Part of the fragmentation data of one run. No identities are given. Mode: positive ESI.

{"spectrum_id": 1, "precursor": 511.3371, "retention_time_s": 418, "peaks": [[83.051, 19], [83.088, 21], [85.100, 43], [89.057, 51], [91.061, 17], [93.069, 20], [99.119, 19], [124.082, 38], [127.126, 17], [131.109, 30], [133.088, 55], [184.070, 17], [188.103, 25], [189.109, 20], [199.092, 28], [206.131, 25], [219.069, 17], [228.244, 16], [369.228, 20], [392.017, 15], [438.685, 15], [474.826, 23], [497.266, 15], [500.356, 17], [508.327, 41], [508.825, 21], [509.317, 69], [511.335, 999]]}

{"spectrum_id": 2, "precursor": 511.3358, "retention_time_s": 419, "peaks": [[85.105, 22], [86.102, 22], [89.061, 70], [133.088, 62], [135.104, 26], [165.122, 21], [166.090, 26], [184.122, 35], [221.135, 38], [233.976, 31], [267.996, 21], [283.166, 20], [283.270, 32], [305.163, 23], [313.275, 21], [328.237, 31], [334.193, 28], [400.740, 27], [415.363, 20], [452.253, 23], [463.256, 30], [483.579, 37], [485.317, 25], [508.826, 38], [509.815, 48], [511.335, 999]]}

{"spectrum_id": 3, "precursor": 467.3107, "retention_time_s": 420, "peaks": [[87.049, 29], [89.060, 51], [99.981, 23], [149.100, 29], [153.105, 28], [171.085, 29], [177.112, 45], [189.116, 20], [205.154, 21], [241.121, 21], [265.153, 29], [279.200, 23], [293.289, 20], [323.211, 34], [353.254, 29], [393.239, 24], [407.225, 24], [420.039, 25], [429.207, 25], [447.310, 21], [449.200, 23], [451.356, 29], [464.296, 131], [464.801, 53], [464.943, 35], [465.284, 36], [465.330, 34], [467.308, 999]]}

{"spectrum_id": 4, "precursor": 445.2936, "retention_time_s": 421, "peaks": [[89.058, 174], [113.141, 80], [127.113, 63], [133.084, 102], [136.948, 69], [159.030, 66], [159.089, 77], [159.120, 63], [161.096, 61], [177.979, 72], [191.184, 55], [207.124, 58], [235.154, 75], [239.175, 110], [247.167, 55], [286.196, 55], [304.193, 55], [313.200, 55], [323.210, 58], [330.283, 72], [425.311, 61], [425.375, 72], [429.291, 63], [442.320, 63], [443.239, 86], [443.341, 130], [443.791, 69], [445.298, 999]]}

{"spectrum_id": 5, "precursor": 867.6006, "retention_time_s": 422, "peaks": [[109.099, 11], [131.050, 17], [177.007, 11], [180.131, 13], [215.085, 12], [283.085, 12], [325.153, 12], [326.309, 11], [401.999, 12], [410.666, 12], [463.254, 16], [525.307, 12], [537.223, 18], [591.337, 13], [616.765, 15], [647.448, 11], [649.388, 11], [694.445, 12], [703.318, 13], [734.921, 13], [765.003, 11], [799.254, 21], [809.962, 13], [863.544, 29], [863.610, 21], [864.581, 49], [865.560, 11], [867.600, 999]]}

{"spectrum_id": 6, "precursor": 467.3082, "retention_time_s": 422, "peaks": [[83.088, 30], [85.063, 40], [85.109, 32], [87.046, 36], [97.086, 54], [104.074, 40], [113.130, 46], [133.083, 58], [137.131, 36], [147.121, 30], [169.046, 35], [262.205, 36], [272.096, 35], [308.229, 30], [323.227, 33], [328.194, 48], [353.281, 43], [378.182, 32], [407.341, 58], [427.301, 30], [436.770, 32], [457.311, 43], [464.288, 32], [464.321, 49], [465.294, 33], [465.332, 111], [465.792, 32], [467.312, 999]]}

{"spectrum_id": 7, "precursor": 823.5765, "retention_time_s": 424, "peaks": [[187.135, 12], [233.142, 11], [259.136, 12], [272.260, 10], [272.916, 10], [283.254, 12], [307.256, 15], [319.153, 11], [369.101, 12], [407.200, 15], [443.161, 17], [506.286, 11], [672.243, 13], [734.397, 11], [751.457, 10], [765.533, 15], [766.584, 10], [774.968, 11], [790.978, 12], [793.888, 13], [819.550, 33], [819.998, 12], [820.151, 10], [820.545, 21], [820.635, 22], [821.534, 19], [821.595, 15], [823.574, 999]]}

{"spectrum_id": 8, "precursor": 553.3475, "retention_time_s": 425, "peaks": [[83.089, 90], [89.058, 179], [121.104, 44], [175.100, 40], [183.226, 42], [199.097, 42], [205.043, 62], [221.931, 65], [222.138, 44], [227.242, 51], [264.200, 61], [280.167, 44], [302.183, 45], [309.279, 135], [317.192, 48], [322.094, 45], [323.258, 45], [330.157, 50], [397.263, 47], [403.365, 44], [413.262, 44], [483.090, 53], [485.320, 70], [527.263, 51], [550.336, 51], [550.855, 42], [551.380, 92], [553.342, 999]]}

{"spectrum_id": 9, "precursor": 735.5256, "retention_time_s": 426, "peaks": [[169.102, 12], [195.087, 10], [215.121, 12], [249.155, 17], [251.085, 16], [254.150, 11], [283.263, 16], [283.288, 15], [293.168, 10], [497.480, 13], [509.322, 11], [547.299, 11], [563.880, 12], [566.377, 11], [615.369, 12], [678.479, 13], [679.918, 13], [680.863, 11], [701.457, 14], [719.429, 14], [721.012, 17], [731.506, 11], [732.495, 29], [732.573, 23], [733.388, 37], [733.460, 32], [733.995, 22], [735.522, 999]]}

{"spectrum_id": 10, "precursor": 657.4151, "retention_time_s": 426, "peaks": [[89.058, 33], [99.113, 31], [113.057, 39], [131.068, 49], [133.083, 38], [156.101, 49], [186.137, 39], [199.122, 35], [254.222, 50], [283.260, 132], [284.272, 92], [296.117, 32], [296.221, 47], [309.179, 40], [313.280, 36], [337.241, 53], [422.247, 39], [424.339, 33], [459.284, 60], [537.487, 32], [608.372, 40], [628.904, 49], [630.920, 33], [631.382, 31], [654.426, 64], [654.508, 32], [655.481, 106], [657.409, 999]]}

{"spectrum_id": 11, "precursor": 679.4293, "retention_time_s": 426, "peaks": [[283.264, 137], [676.948, 49], [677.481, 999], [679.429, 481]]}

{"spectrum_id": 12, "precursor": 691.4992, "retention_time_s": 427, "peaks": [[89.058, 15], [131.105, 11], [135.121, 13], [192.093, 11], [203.106, 12], [246.228, 16], [337.742, 16], [344.200, 14], [349.196, 11], [367.193, 11], [383.730, 15], [399.224, 11], [405.218, 12], [527.214, 19], [528.329, 16], [541.397, 11], [591.353, 11], [615.541, 11], [635.401, 22], [648.419, 14], [654.353, 12], [656.378, 12], [661.710, 15], [688.428, 14], [688.478, 21], [689.410, 32], [689.480, 20], [691.499, 999]]}

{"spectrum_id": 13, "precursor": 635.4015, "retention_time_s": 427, "peaks": [[283.266, 109], [633.457, 999], [635.403, 430]]}

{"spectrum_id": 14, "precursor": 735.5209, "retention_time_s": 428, "peaks": [[107.084, 12], [117.097, 9], [142.084, 9], [148.110, 7], [183.098, 12], [227.159, 7], [239.151, 8], [368.194, 10], [373.233, 7], [377.251, 9], [391.196, 8], [395.199, 8], [459.259, 12], [479.262, 9], [479.354, 7], [521.353, 10], [535.353, 7], [567.378, 7], [572.132, 9], [728.953, 9], [731.460, 14], [732.436, 29], [732.498, 49], [732.567, 11], [732.653, 13], [733.302, 20], [733.460, 20], [735.523, 999]]}

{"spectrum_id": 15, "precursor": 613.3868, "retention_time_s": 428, "peaks": [[89.054, 32], [155.102, 29], [166.091, 55], [177.116, 42], [192.184, 31], [193.144, 32], [210.108, 39], [219.090, 31], [223.146, 59], [232.134, 35], [233.158, 35], [239.116, 36], [283.267, 230], [284.268, 52], [308.225, 29], [309.262, 46], [381.268, 32], [435.331, 39], [448.298, 33], [581.397, 34], [592.374, 34], [593.375, 33], [599.888, 45], [603.522, 34], [608.400, 47], [611.395, 71], [611.489, 53], [613.388, 999]]}

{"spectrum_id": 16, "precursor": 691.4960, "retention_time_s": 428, "peaks": [[115.062, 11], [123.118, 9], [133.087, 12], [196.138, 9], [214.130, 9], [215.126, 8], [241.266, 12], [247.212, 10], [250.187, 8], [283.267, 15], [310.226, 9], [329.326, 8], [367.243, 8], [369.216, 12], [370.019, 10], [445.295, 10], [510.361, 9], [533.364, 11], [545.330, 9], [604.360, 11], [620.361, 8], [631.419, 14], [657.409, 9], [687.469, 13], [688.456, 21], [689.464, 18], [689.511, 9], [691.499, 999]]}

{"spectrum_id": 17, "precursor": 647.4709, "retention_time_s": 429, "peaks": [[89.061, 17], [157.987, 11], [168.110, 11], [177.110, 11], [189.045, 14], [208.886, 13], [221.141, 24], [241.144, 14], [263.127, 12], [283.259, 31], [293.203, 13], [370.265, 14], [407.221, 17], [426.092, 13], [465.005, 12], [489.326, 11], [530.366, 11], [553.338, 18], [599.346, 20], [605.366, 14], [613.885, 20], [628.038, 15], [644.010, 27], [644.402, 16], [644.454, 36], [645.021, 13], [645.448, 16], [647.471, 999]]}

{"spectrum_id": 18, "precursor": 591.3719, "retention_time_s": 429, "peaks": [[283.261, 71], [411.375, 131], [412.360, 92], [589.428, 999], [589.604, 44], [591.374, 315]]}

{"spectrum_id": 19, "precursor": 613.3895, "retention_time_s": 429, "peaks": [[113.134, 67], [133.117, 82], [159.988, 64], [191.066, 77], [193.146, 64], [203.087, 90], [205.135, 64], [205.176, 64], [207.137, 64], [267.112, 62], [279.158, 72], [283.270, 131], [284.270, 62], [290.123, 69], [311.257, 69], [315.730, 92], [327.198, 69], [390.324, 67], [410.288, 62], [425.264, 64], [429.358, 64], [534.408, 62], [573.338, 75], [577.872, 116], [582.025, 82], [611.417, 383], [611.469, 95], [613.386, 999]]}

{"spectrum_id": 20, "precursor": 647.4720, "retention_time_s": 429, "peaks": [[85.066, 13], [147.045, 11], [161.120, 13], [166.089, 15], [169.195, 11], [177.111, 18], [189.004, 13], [205.121, 17], [251.042, 11], [261.222, 13], [265.172, 11], [271.170, 12], [286.214, 14], [298.260, 11], [337.165, 14], [341.167, 12], [397.885, 11], [426.274, 15], [543.158, 11], [633.415, 12], [640.934, 13], [643.916, 12], [643.977, 17], [644.015, 21], [644.438, 13], [645.398, 22], [645.444, 12], [647.468, 999]]}

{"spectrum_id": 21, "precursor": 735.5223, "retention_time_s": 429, "peaks": [[82.945, 11], [89.059, 15], [131.103, 15], [157.123, 13], [167.139, 11], [239.142, 16], [322.744, 13], [379.263, 18], [407.231, 12], [425.350, 11], [458.294, 15], [482.226, 19], [523.292, 12], [531.320, 11], [533.354, 11], [537.080, 12], [629.370, 11], [656.873, 12], [714.906, 15], [731.487, 32], [731.565, 28], [732.328, 13], [732.430, 17], [732.488, 33], [733.509, 23], [733.549, 12], [733.996, 13], [735.524, 999]]}

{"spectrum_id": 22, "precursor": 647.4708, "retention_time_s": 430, "peaks": [[101.057, 12], [110.101, 10], [133.086, 19], [137.097, 8], [171.107, 8], [171.139, 10], [184.075, 14], [189.124, 10], [199.110, 9], [199.140, 16], [214.106, 9], [231.040, 10], [275.127, 10], [327.193, 10], [330.317, 14], [338.175, 10], [385.264, 9], [499.293, 9], [562.376, 10], [615.860, 11], [644.016, 11], [644.376, 20], [644.432, 14], [644.889, 18], [645.011, 22], [645.374, 10], [645.446, 47], [647.470, 999]]}

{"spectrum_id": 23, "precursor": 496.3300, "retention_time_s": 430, "peaks": [[109.074, 32], [111.118, 55], [127.139, 46], [133.084, 57], [143.070, 32], [147.105, 43], [151.144, 35], [178.130, 31], [181.048, 35], [183.062, 31], [195.114, 39], [197.014, 31], [203.185, 32], [244.922, 38], [266.906, 32], [279.172, 30], [280.209, 37], [309.175, 42], [319.260, 30], [323.253, 39], [333.187, 31], [398.355, 42], [475.301, 32], [479.395, 49], [491.446, 58], [493.321, 106], [494.318, 57], [496.328, 999]]}

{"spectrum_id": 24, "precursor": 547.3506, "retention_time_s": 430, "peaks": [[85.101, 73], [131.108, 42], [283.265, 69], [285.265, 56], [329.325, 41], [396.876, 45], [544.370, 49], [545.331, 84], [545.400, 999], [547.348, 745]]}

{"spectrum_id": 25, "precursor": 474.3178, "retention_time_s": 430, "peaks": [[89.059, 143], [126.061, 28], [127.147, 37], [134.091, 35], [163.031, 41], [167.110, 40], [180.110, 38], [183.152, 49], [212.147, 32], [224.943, 26], [309.280, 28], [310.288, 53], [312.166, 38], [313.257, 32], [376.909, 26], [379.224, 57], [407.336, 31], [419.238, 41], [452.031, 25], [454.371, 24], [457.292, 31], [471.263, 41], [471.365, 185], [472.328, 47], [472.356, 47], [474.318, 999]]}

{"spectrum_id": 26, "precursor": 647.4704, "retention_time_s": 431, "peaks": [[125.096, 9], [127.153, 10], [131.093, 13], [141.090, 8], [145.091, 10], [154.970, 9], [211.110, 14], [216.093, 11], [250.197, 8], [254.989, 8], [275.103, 10], [284.860, 10], [308.264, 8], [332.271, 11], [393.218, 8], [441.315, 9], [448.911, 8], [510.288, 10], [529.987, 9], [559.327, 12], [585.339, 13], [591.390, 11], [644.011, 17], [644.443, 24], [644.988, 9], [645.025, 26], [645.431, 18], [647.470, 999]]}

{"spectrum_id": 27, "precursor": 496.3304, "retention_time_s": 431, "peaks": [[80.055, 43], [85.098, 49], [89.060, 142], [96.051, 67], [125.046, 41], [133.084, 53], [141.125, 51], [144.103, 35], [183.169, 37], [191.133, 47], [214.109, 41], [236.163, 39], [255.162, 39], [283.258, 39], [293.226, 45], [311.267, 45], [329.306, 41], [355.332, 37], [419.357, 47], [420.243, 39], [448.233, 37], [453.113, 47], [477.830, 43], [479.400, 45], [481.322, 43], [493.326, 47], [493.365, 73], [496.329, 999]]}

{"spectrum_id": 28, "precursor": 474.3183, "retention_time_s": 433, "peaks": [[85.061, 56], [87.080, 49], [89.057, 144], [101.062, 74], [107.067, 54], [116.999, 65], [119.086, 47], [159.120, 54], [171.115, 92], [172.988, 45], [183.183, 72], [217.105, 110], [267.167, 94], [285.180, 52], [293.288, 47], [315.200, 49], [366.041, 81], [367.193, 117], [372.216, 49], [421.326, 54], [434.988, 67], [441.809, 56], [471.361, 193], [471.962, 61], [472.261, 63], [472.335, 76], [472.361, 148], [474.317, 999]]}

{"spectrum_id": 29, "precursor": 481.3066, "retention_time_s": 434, "peaks": [[97.106, 51], [119.074, 45], [127.102, 39], [135.080, 47], [155.101, 43], [156.115, 41], [159.077, 38], [161.008, 39], [173.134, 41], [193.026, 47], [197.124, 38], [283.181, 115], [283.245, 94], [283.277, 73], [303.052, 58], [323.281, 41], [330.161, 45], [343.298, 101], [347.207, 53], [369.312, 41], [377.227, 39], [399.873, 36], [443.355, 71], [465.369, 49], [467.358, 39], [479.026, 39], [479.327, 145], [481.310, 999]]}

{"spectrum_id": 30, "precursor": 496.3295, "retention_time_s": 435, "peaks": [[81.064, 45], [86.109, 32], [87.081, 31], [89.060, 60], [107.067, 40], [113.132, 32], [131.095, 37], [133.089, 53], [149.119, 51], [167.072, 31], [169.086, 50], [177.122, 34], [257.164, 35], [339.175, 45], [349.256, 35], [409.154, 35], [429.327, 34], [448.347, 43], [451.115, 67], [475.302, 32], [476.300, 54], [476.380, 40], [480.210, 37], [493.441, 47], [494.206, 38], [494.289, 43], [494.337, 47], [496.330, 999]]}

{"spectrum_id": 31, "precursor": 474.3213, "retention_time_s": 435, "peaks": [[133.084, 110], [183.212, 50], [185.134, 45], [191.176, 47], [199.096, 45], [217.195, 77], [251.072, 72], [264.999, 63], [275.226, 52], [277.026, 45], [279.752, 63], [283.169, 67], [293.283, 45], [325.174, 45], [332.218, 56], [337.212, 50], [343.148, 56], [359.146, 52], [363.142, 52], [378.224, 77], [455.274, 50], [467.309, 79], [471.361, 218], [471.395, 99], [471.817, 92], [472.318, 88], [472.368, 63], [474.317, 999]]}

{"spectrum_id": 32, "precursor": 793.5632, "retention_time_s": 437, "peaks": [[134.101, 19], [179.011, 21], [221.101, 19], [221.127, 17], [268.141, 26], [272.829, 30], [309.280, 19], [349.188, 26], [353.385, 22], [419.292, 22], [439.304, 19], [445.251, 17], [471.270, 18], [475.252, 17], [492.579, 24], [525.367, 17], [604.530, 25], [606.553, 22], [730.317, 19], [747.467, 17], [789.419, 33], [789.540, 17], [790.516, 27], [790.909, 23], [791.421, 20], [791.502, 19], [791.552, 26], [793.567, 999]]}

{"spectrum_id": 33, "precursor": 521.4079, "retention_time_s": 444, "peaks": [[89.060, 41], [198.981, 43], [283.265, 999], [284.270, 345], [285.272, 91], [339.291, 44], [518.341, 177], [518.389, 43], [518.846, 160], [519.344, 74], [521.401, 56]]}

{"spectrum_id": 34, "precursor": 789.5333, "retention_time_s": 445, "peaks": [[89.061, 28], [113.131, 25], [149.093, 19], [177.116, 29], [207.126, 33], [220.211, 23], [247.243, 23], [301.160, 34], [303.075, 21], [309.271, 26], [311.302, 23], [355.313, 19], [439.189, 20], [445.308, 19], [603.540, 78], [604.536, 31], [613.260, 29], [646.394, 42], [675.466, 24], [715.918, 25], [748.455, 27], [751.481, 20], [764.962, 24], [773.890, 21], [785.475, 20], [786.320, 21], [786.997, 29], [789.530, 999]]}

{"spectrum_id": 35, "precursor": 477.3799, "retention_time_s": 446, "peaks": [[283.265, 999], [284.269, 241], [474.317, 47], [474.821, 60]]}

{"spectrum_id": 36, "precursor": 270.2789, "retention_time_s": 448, "peaks": [[85.103, 63], [169.194, 58], [211.109, 63], [254.115, 80], [270.281, 999]]}

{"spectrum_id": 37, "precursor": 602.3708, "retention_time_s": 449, "peaks": [[89.066, 98], [133.086, 181], [134.089, 78], [144.080, 70], [166.088, 83], [176.999, 65], [177.110, 83], [177.166, 70], [209.151, 80], [210.109, 90], [300.206, 65], [301.155, 80], [309.285, 176], [310.280, 136], [311.293, 123], [312.288, 98], [367.193, 90], [400.239, 65], [430.788, 68], [435.729, 70], [563.394, 70], [594.698, 90], [598.376, 115], [598.886, 421], [599.386, 274], [599.887, 85], [600.385, 146], [602.370, 999]]}

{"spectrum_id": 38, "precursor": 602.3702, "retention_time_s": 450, "peaks": [[89.058, 86], [109.096, 56], [114.136, 58], [125.092, 56], [133.085, 95], [145.098, 69], [169.121, 86], [177.118, 80], [178.112, 80], [199.096, 63], [210.105, 104], [293.167, 76], [309.280, 179], [311.294, 296], [312.306, 84], [339.136, 56], [343.248, 67], [366.759, 56], [387.237, 71], [424.426, 65], [583.035, 65], [597.042, 80], [598.880, 145], [599.358, 65], [599.393, 175], [600.377, 240], [600.718, 134], [602.370, 999]]}

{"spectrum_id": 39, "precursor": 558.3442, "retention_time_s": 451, "peaks": [[90.060, 97], [99.044, 81], [134.997, 100], [183.205, 72], [187.103, 75], [197.114, 87], [209.078, 75], [213.117, 75], [216.115, 72], [221.120, 78], [299.183, 81], [308.229, 72], [309.282, 115], [311.292, 131], [313.283, 93], [374.920, 68], [377.910, 75], [423.125, 78], [519.310, 78], [538.839, 68], [554.866, 265], [555.346, 156], [555.384, 159], [556.364, 75], [558.339, 999]]}

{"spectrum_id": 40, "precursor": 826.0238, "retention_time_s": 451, "peaks": [[85.099, 50], [102.070, 50], [133.091, 48], [163.154, 62], [186.015, 54], [283.255, 70], [311.294, 282], [312.330, 76], [431.805, 54], [433.232, 52], [441.277, 48], [476.327, 48], [619.038, 60], [621.626, 66], [641.503, 60], [667.875, 64], [673.918, 52], [753.978, 60], [767.843, 70], [769.107, 78], [821.429, 48], [822.482, 52], [822.562, 102], [823.026, 56], [823.545, 198], [824.041, 144], [824.478, 50], [826.023, 999]]}

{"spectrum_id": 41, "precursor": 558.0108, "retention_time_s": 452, "peaks": [[89.062, 64], [97.102, 61], [102.068, 115], [246.111, 87], [267.117, 61], [283.155, 54], [283.267, 59], [298.159, 74], [309.277, 125], [311.289, 181], [312.291, 87], [331.172, 56], [335.102, 49], [367.304, 56], [437.358, 51], [462.942, 54], [463.249, 54], [499.337, 74], [506.321, 84], [521.379, 61], [532.326, 59], [551.022, 74], [551.342, 72], [554.800, 49], [554.871, 373], [555.367, 110], [555.857, 87], [558.007, 999]]}

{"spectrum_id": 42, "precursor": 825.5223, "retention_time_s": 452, "peaks": [[133.085, 89], [243.144, 81], [264.861, 89], [283.186, 94], [311.267, 75], [311.296, 245], [312.314, 70], [458.231, 70], [475.218, 67], [520.800, 73], [532.351, 83], [598.897, 70], [638.374, 83], [642.475, 97], [680.400, 73], [712.418, 78], [793.496, 89], [812.481, 70], [815.013, 75], [821.550, 210], [821.595, 135], [822.337, 70], [822.457, 121], [822.555, 170], [822.612, 148], [823.033, 199], [823.534, 272], [825.516, 999]]}

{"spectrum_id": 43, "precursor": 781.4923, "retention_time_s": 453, "peaks": [[80.052, 27], [149.055, 26], [209.078, 22], [215.130, 18], [221.138, 24], [227.226, 19], [241.169, 21], [309.197, 23], [311.296, 207], [312.300, 76], [313.324, 19], [444.762, 20], [466.038, 19], [470.271, 22], [487.387, 22], [511.234, 22], [615.490, 21], [749.425, 19], [775.933, 19], [777.481, 39], [777.550, 60], [777.974, 34], [778.538, 67], [778.973, 26], [779.022, 63], [779.547, 78], [779.839, 21], [781.492, 999]]}

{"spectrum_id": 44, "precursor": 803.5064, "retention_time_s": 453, "peaks": [[89.057, 74], [144.075, 52], [154.090, 41], [176.107, 35], [184.077, 52], [297.282, 41], [305.127, 39], [311.209, 32], [311.294, 426], [312.296, 67], [329.312, 33], [333.124, 32], [406.323, 32], [429.108, 33], [469.799, 33], [471.290, 32], [487.374, 38], [580.371, 42], [597.361, 36], [616.714, 45], [709.879, 43], [765.062, 39], [781.489, 48], [783.577, 39], [800.491, 46], [801.037, 110], [801.543, 88], [803.501, 999]]}

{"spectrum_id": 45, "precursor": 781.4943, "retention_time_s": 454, "peaks": [[223.129, 21], [265.161, 48], [283.259, 30], [287.168, 22], [309.244, 24], [311.297, 167], [313.305, 24], [347.154, 21], [351.185, 21], [373.238, 25], [416.247, 23], [465.288, 31], [471.264, 25], [509.926, 31], [513.321, 23], [576.358, 22], [740.572, 25], [746.146, 23], [758.036, 24], [760.571, 23], [777.534, 171], [777.994, 34], [778.513, 51], [778.572, 24], [778.937, 36], [779.017, 168], [779.512, 77], [781.491, 999]]}

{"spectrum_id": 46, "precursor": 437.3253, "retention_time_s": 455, "peaks": [[133.089, 15], [216.992, 11], [265.159, 10], [289.863, 12], [311.277, 28], [419.358, 11], [421.208, 10], [422.359, 10], [434.270, 10], [435.072, 9], [435.220, 9], [435.275, 13], [437.326, 999]]}

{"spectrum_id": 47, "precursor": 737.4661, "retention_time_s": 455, "peaks": [[89.057, 25], [145.088, 22], [175.134, 22], [189.110, 24], [254.129, 23], [283.274, 23], [289.060, 23], [309.188, 22], [311.293, 200], [312.299, 35], [317.000, 22], [397.190, 31], [434.164, 25], [441.280, 31], [464.244, 22], [531.354, 30], [657.332, 23], [706.304, 23], [728.216, 22], [732.204, 29], [733.471, 21], [733.507, 34], [733.946, 22], [734.442, 32], [734.503, 60], [734.986, 86], [735.497, 86], [737.465, 999]]}

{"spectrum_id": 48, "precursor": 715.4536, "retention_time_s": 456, "peaks": [[81.069, 21], [89.058, 19], [102.068, 23], [125.092, 24], [133.085, 48], [135.008, 23], [155.095, 26], [201.102, 24], [298.172, 26], [306.208, 22], [309.286, 30], [311.297, 208], [312.299, 28], [342.723, 35], [395.391, 31], [398.242, 25], [494.301, 24], [560.335, 21], [615.462, 22], [683.895, 25], [687.363, 30], [699.425, 23], [700.920, 26], [704.964, 20], [711.965, 21], [712.985, 45], [713.472, 57], [715.453, 999]]}

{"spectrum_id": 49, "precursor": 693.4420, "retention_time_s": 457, "peaks": [[87.041, 22], [133.089, 28], [175.098, 16], [177.114, 33], [183.208, 28], [204.153, 15], [243.156, 14], [298.175, 17], [311.296, 103], [312.302, 18], [312.342, 18], [322.244, 16], [360.207, 14], [378.215, 16], [387.265, 15], [393.297, 16], [509.453, 17], [678.893, 14], [689.477, 21], [689.935, 25], [690.445, 22], [690.501, 30], [690.917, 19], [690.959, 36], [691.415, 32], [691.469, 95], [691.538, 18], [693.438, 999]]}

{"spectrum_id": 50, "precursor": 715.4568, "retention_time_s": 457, "peaks": [[80.943, 58], [125.100, 34], [161.094, 32], [177.104, 33], [221.138, 31], [271.118, 27], [280.265, 38], [283.172, 23], [284.869, 24], [303.180, 29], [311.294, 150], [312.301, 27], [321.231, 25], [342.153, 23], [346.788, 41], [361.717, 32], [485.331, 33], [538.111, 25], [546.302, 26], [694.064, 32], [704.966, 55], [711.531, 24], [712.453, 55], [712.515, 33], [712.968, 99], [713.461, 56], [713.508, 45], [715.449, 999]]}

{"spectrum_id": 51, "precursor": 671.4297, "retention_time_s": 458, "peaks": [[112.081, 26], [133.088, 30], [137.104, 25], [145.112, 16], [149.134, 33], [177.114, 36], [199.113, 21], [221.162, 22], [272.253, 18], [305.165, 16], [311.294, 118], [312.307, 15], [429.360, 15], [453.331, 26], [483.380, 20], [588.000, 23], [616.410, 20], [617.409, 15], [660.436, 24], [660.943, 24], [661.935, 18], [667.916, 35], [668.415, 37], [668.943, 47], [669.405, 20], [669.489, 58], [669.920, 33], [671.428, 999]]}
